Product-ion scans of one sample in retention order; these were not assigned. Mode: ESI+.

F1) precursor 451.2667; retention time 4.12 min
0-15% at m/z 87.105, 109.097, 167.108, 335.190.
15-50% at m/z 193.045, 287.265, 291.149, 309.165, 449.257.
50-100% at m/z 451.267.

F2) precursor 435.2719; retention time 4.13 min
0-15% at m/z 191.147, 229.144, 251.126, 281.050, 295.238, 399.257, 417.272, 433.228.
15-50% at m/z 433.253.
50-100% at m/z 435.270.

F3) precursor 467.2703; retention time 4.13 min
15-50% at m/z 99.080, 117.095, 131.044, 173.114, 175.141, 363.230, 379.168, 421.271, 465.285.
50-100% at m/z 467.269.

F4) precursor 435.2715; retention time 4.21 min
0-15% at m/z 164.073, 165.055, 178.047, 200.099, 275.163, 320.176, 379.191, 390.289.
15-50% at m/z 433.274.
50-100% at m/z 435.270.

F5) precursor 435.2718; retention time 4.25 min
0-15% at m/z 288.160.
15-50% at m/z 175.112, 227.127, 241.064, 357.191, 371.210, 415.230, 417.240.
50-100% at m/z 433.255, 435.268.

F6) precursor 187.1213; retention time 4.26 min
15-50% at m/z 181.121.
50-100% at m/z 187.120.

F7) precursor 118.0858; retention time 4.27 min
15-50% at m/z 118.034.
50-100% at m/z 118.088.

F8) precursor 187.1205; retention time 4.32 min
15-50% at m/z 125.092, 147.100.
50-100% at m/z 187.124.

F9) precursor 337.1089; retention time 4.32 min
0-15% at m/z 111.073, 125.061, 260.170, 278.212, 284.179, 310.240.
15-50% at m/z 102.094, 221.119, 295.190.
50-100% at m/z 337.105.

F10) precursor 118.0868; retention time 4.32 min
0-15% at m/z 118.058, 118.126.
50-100% at m/z 118.086.

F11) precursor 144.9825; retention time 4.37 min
15-50% at m/z 103.077, 122.019, 131.959.
50-100% at m/z 121.964, 144.981.

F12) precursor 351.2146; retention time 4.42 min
0-15% at m/z 79.054, 137.132, 177.068, 265.148, 267.157, 313.153, 327.053, 332.208.
15-50% at m/z 349.203.
50-100% at m/z 351.212.

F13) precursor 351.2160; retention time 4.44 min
0-15% at m/z 195.094, 273.156, 304.267, 308.106, 315.198, 317.205, 319.108, 348.180, 349.193.
50-100% at m/z 351.211.

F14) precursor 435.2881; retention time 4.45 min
0-15% at m/z 187.145, 220.212, 231.131, 237.217, 307.128.
15-50% at m/z 101.060, 225.124, 285.163, 379.199.
50-100% at m/z 255.232.

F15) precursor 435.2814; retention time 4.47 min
0-15% at m/z 239.128, 258.082, 339.214, 400.291, 413.126, 419.266.
15-50% at m/z 255.231, 267.162, 433.270.
50-100% at m/z 435.277.

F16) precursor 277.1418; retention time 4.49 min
0-15% at m/z 163.149, 188.150, 233.128, 259.169, 259.243, 275.149.
15-50% at m/z 166.085, 179.083, 193.098.
50-100% at m/z 277.144.

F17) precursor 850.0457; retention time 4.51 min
0-15% at m/z 143.106, 245.937, 293.178, 523.941, 543.958, 563.974, 675.975, 809.014.
15-50% at m/z 850.056.
50-100% at m/z 808.003.

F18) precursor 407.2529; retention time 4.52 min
0-15% at m/z 377.258.
15-50% at m/z 167.084, 168.966, 204.052, 206.198, 227.124, 289.061, 303.167, 335.184.
50-100% at m/z 407.249.

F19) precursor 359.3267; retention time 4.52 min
0-15% at m/z 104.072, 163.109, 243.053, 318.230, 334.074.
15-50% at m/z 228.124, 307.218, 357.195.
50-100% at m/z 160.095, 240.237.

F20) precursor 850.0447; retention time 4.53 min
0-15% at m/z 249.111, 299.926, 441.984, 451.961, 543.956, 675.989, 693.980.
15-50% at m/z 809.005, 850.045.
50-100% at m/z 808.001.

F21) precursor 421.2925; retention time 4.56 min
0-15% at m/z 118.086, 177.101, 180.993, 240.151, 419.245, 419.275.
15-50% at m/z 421.297.
50-100% at m/z 240.231.

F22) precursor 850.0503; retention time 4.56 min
0-15% at m/z 117.067, 208.067, 227.931, 299.933, 425.242, 808.082.
15-50% at m/z 675.977, 809.015, 850.050.
50-100% at m/z 808.004.

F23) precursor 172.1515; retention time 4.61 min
15-50% at m/z 129.109, 143.127, 154.123, 155.101, 156.133, 168.137, 170.163, 172.151.
50-100% at m/z 128.106, 142.123.

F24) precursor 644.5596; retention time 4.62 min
0-15% at m/z 156.984, 241.232, 309.110, 314.275, 365.285, 534.362, 546.348.
15-50% at m/z 344.295.
50-100% at m/z 240.231, 343.297.

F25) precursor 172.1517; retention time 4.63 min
0-15% at m/z 140.117, 150.004.
15-50% at m/z 100.077, 114.052, 121.099, 127.071, 142.121, 149.945, 156.133.
50-100% at m/z 128.106.

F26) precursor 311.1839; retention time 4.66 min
0-15% at m/z 181.157, 195.135, 253.135, 265.190, 275.161, 275.190, 282.138, 294.221.
15-50% at m/z 293.209.
50-100% at m/z 311.185.

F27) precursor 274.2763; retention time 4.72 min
0-15% at m/z 82.027, 89.057, 184.181, 213.098, 246.140, 256.260, 258.822.
50-100% at m/z 274.273.

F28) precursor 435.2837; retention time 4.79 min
0-15% at m/z 136.114, 235.131, 305.180, 325.183, 380.238, 419.266, 433.235.
15-50% at m/z 267.169, 433.266.
50-100% at m/z 435.283.

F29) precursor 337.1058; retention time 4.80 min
15-50% at m/z 335.213.
50-100% at m/z 125.023, 297.107, 301.221, 303.177, 317.286, 319.216.

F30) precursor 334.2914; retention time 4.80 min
0-15% at m/z 160.114, 175.162, 233.231, 262.257, 278.226, 296.180, 316.217.
15-50% at m/z 280.268, 316.283.
50-100% at m/z 334.295.

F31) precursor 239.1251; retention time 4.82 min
15-50% at m/z 210.189.
50-100% at m/z 123.113, 137.097, 137.130, 151.110, 192.135.

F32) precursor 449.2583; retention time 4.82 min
50-100% at m/z 91.052, 99.079, 168.104, 174.071, 189.135, 206.072, 235.121, 326.263, 431.245, 447.267.

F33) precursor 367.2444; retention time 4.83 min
15-50% at m/z 133.102, 217.120, 329.290, 351.206, 365.192, 365.280.
50-100% at m/z 109.061, 142.091, 365.145, 365.225.

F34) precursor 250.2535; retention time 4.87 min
50-100% at m/z 82.065, 93.065, 99.047, 184.211.

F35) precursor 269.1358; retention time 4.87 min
15-50% at m/z 167.142, 211.097, 250.139.
50-100% at m/z 84.083, 123.043, 175.118, 212.212, 267.154, 267.278.

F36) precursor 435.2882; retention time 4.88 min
15-50% at m/z 95.084, 201.124, 233.184, 245.140, 289.070, 329.065, 375.189, 403.094, 433.267.
50-100% at m/z 433.153.

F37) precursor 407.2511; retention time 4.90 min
0-15% at m/z 101.060, 135.082, 143.103, 173.127, 249.113, 371.241, 390.250.
15-50% at m/z 121.039, 389.249.
50-100% at m/z 407.255.

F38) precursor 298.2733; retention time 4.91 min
15-50% at m/z 117.094, 163.073, 200.208, 249.187, 257.242, 278.241, 279.227, 283.221, 296.194.
50-100% at m/z 280.262.

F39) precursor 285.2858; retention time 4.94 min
15-50% at m/z 93.069, 100.108, 225.223, 242.983, 244.231, 265.252, 267.186, 268.257.
50-100% at m/z 240.233, 266.246.

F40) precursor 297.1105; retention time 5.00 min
15-50% at m/z 125.056, 141.128, 142.937, 183.113, 243.208, 249.187, 257.247, 269.165, 278.129.
50-100% at m/z 297.114.

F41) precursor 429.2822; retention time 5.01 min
0-15% at m/z 169.157, 221.157, 229.123, 230.909, 245.134, 255.205, 268.103, 345.247, 412.301.
50-100% at m/z 429.282.

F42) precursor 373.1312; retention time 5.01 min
0-15% at m/z 268.270, 299.191, 311.185.
15-50% at m/z 155.105, 196.147, 254.201, 279.230, 305.154, 328.074.
50-100% at m/z 373.130.

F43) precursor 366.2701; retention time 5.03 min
0-15% at m/z 153.005, 210.116, 253.059, 304.256, 309.126, 313.181, 320.267.
15-50% at m/z 156.075, 348.252.
50-100% at m/z 366.273.

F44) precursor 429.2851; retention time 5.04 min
0-15% at m/z 196.061, 217.192, 234.082, 237.143, 315.057, 352.201, 371.246, 401.178, 411.277.
50-100% at m/z 429.281.

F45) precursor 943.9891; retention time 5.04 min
0-15% at m/z 105.070, 265.135, 313.042, 321.127, 402.076, 926.603.
15-50% at m/z 137.066, 167.122, 304.289.
50-100% at m/z 943.990.

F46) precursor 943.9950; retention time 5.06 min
0-15% at m/z 367.145, 613.266.
15-50% at m/z 209.075, 247.171, 376.160, 458.329, 511.258, 573.340, 633.295.
50-100% at m/z 943.996.

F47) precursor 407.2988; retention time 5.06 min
15-50% at m/z 115.071, 121.044, 139.048, 157.125, 177.169, 276.084, 346.273, 371.257, 373.098.
50-100% at m/z 389.244.

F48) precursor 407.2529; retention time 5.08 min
0-15% at m/z 157.051, 195.141, 345.104, 373.104, 374.098, 389.236, 390.243, 391.254.
15-50% at m/z 121.041.
50-100% at m/z 407.251.

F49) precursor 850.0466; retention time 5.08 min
0-15% at m/z 329.990, 330.295, 471.965, 517.298, 543.953, 612.811.
15-50% at m/z 675.977, 809.001, 850.041.
50-100% at m/z 808.007.

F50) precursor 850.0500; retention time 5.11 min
0-15% at m/z 230.932, 326.229, 345.130, 521.274, 655.970, 675.976, 810.018.
15-50% at m/z 809.008, 850.044.
50-100% at m/z 807.998.

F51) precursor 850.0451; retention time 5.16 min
0-15% at m/z 236.960, 246.929, 256.992, 258.979, 330.299, 583.982, 675.969.
15-50% at m/z 809.007, 850.056.
50-100% at m/z 808.004.

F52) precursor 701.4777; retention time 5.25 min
0-15% at m/z 287.277, 353.154, 371.325, 395.333.
15-50% at m/z 269.264, 335.298, 394.313.
50-100% at m/z 268.263, 286.273, 393.311.

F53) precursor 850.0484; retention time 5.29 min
0-15% at m/z 451.947, 563.970, 655.970, 675.986, 809.008.
15-50% at m/z 850.050.
50-100% at m/z 808.001.

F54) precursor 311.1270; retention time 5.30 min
15-50% at m/z 95.086, 185.135, 205.191, 259.204, 265.222, 270.282, 274.156, 275.201, 293.214.
50-100% at m/z 311.127.

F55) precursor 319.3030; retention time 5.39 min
0-15% at m/z 283.202.
15-50% at m/z 165.085, 197.146, 252.270, 265.272, 290.158, 303.235.
50-100% at m/z 282.280, 301.212, 319.304.

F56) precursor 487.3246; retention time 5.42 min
0-15% at m/z 139.049, 147.114, 157.082, 233.221, 264.154, 273.186, 288.284, 408.296.
15-50% at m/z 485.328.
50-100% at m/z 487.328.

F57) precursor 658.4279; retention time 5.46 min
0-15% at m/z 225.219, 278.279, 309.291, 326.303, 345.324, 346.319, 656.367.
15-50% at m/z 308.292, 337.099.
50-100% at m/z 344.313.

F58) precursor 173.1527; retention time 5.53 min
15-50% at m/z 155.106.
50-100% at m/z 173.155.

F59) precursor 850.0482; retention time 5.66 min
0-15% at m/z 147.083, 227.919, 319.939, 359.952, 368.976, 543.957, 675.988, 809.024.
15-50% at m/z 850.049.
50-100% at m/z 808.003.

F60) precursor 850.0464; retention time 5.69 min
0-15% at m/z 245.943, 259.946, 431.952, 451.954, 543.961, 583.973.
15-50% at m/z 675.977, 809.003.
50-100% at m/z 807.994, 850.048.

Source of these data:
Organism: Homo sapiens
Acquired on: maXis
Preparation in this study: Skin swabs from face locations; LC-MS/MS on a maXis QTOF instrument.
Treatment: Colgate facial cleanser
Time: day 14, 0 hours after use
Material: facial skin swab
Study: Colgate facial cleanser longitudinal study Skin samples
